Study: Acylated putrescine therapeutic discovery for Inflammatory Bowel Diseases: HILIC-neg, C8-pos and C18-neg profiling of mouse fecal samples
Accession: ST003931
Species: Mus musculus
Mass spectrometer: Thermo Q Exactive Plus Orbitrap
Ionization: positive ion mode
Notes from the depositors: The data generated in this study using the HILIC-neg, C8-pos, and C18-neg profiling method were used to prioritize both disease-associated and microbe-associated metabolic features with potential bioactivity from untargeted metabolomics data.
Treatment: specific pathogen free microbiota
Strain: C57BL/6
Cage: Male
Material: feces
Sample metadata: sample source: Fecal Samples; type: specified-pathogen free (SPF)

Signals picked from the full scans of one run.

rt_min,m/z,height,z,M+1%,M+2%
7.72,600.496,3.4e5,1,41,-
7.72,800.251,3.2e5,-,-,-
7.72,397.346,3.1e5,-,-,-
7.72,829.267,3.0e5,-,-,-
7.72,369.392,2.6e5,-,-,-
7.72,431.352,9.2e5,1,29,-
7.72,956.210,9.0e5,2,62,-
7.72,615.202,8.9e5,2,47,-
7.72,471.431,7.4e5,1,36,-
7.72,545.408,6.2e5,-,-,-
7.72,828.598,4.6e5,-,-,-
7.72,813.923,4.5e5,3,139,-
7.72,546.160,2.3e5,-,-,-
7.73,451.333,1.2e6,1,34,-
7.73,534.903,4.1e5,-,-,-
7.73,696.665,3.8e5,1,47,-
7.73,443.409,2.9e5,-,-,-
7.73,439.352,2.7e5,-,-,-
7.73,668.634,2.6e5,-,-,-
7.73,1050.768,2.5e5,2,134,-
7.73,877.631,2.4e5,-,-,-
7.73,649.445,4.2e5,-,-,-
7.73,772.693,3.7e5,1,73,-
7.73,447.383,3.7e5,-,-,-
7.73,523.395,3.3e5,-,-,-
7.74,1072.781,3.0e5,2,77,-
7.74,785.910,2.3e5,-,-,-
7.74,673.738,3.1e5,-,-,-
7.74,1040.672,2.5e5,1,61,-
7.74,414.358,2.5e5,-,-,-
7.75,534.652,5.8e5,-,-,-
7.75,534.401,5.4e5,-,-,-
7.75,722.536,2.4e5,-,-,-
7.75,604.195,8.7e5,2,43,-
7.75,542.514,3.6e5,1,40,-
7.76,812.564,1.1e6,1,52,-
7.76,648.442,8.0e5,-,-,-
7.76,651.725,5.4e5,2,44,-
7.76,662.983,4.2e5,-,-,-
7.76,582.934,2.4e5,-,-,-
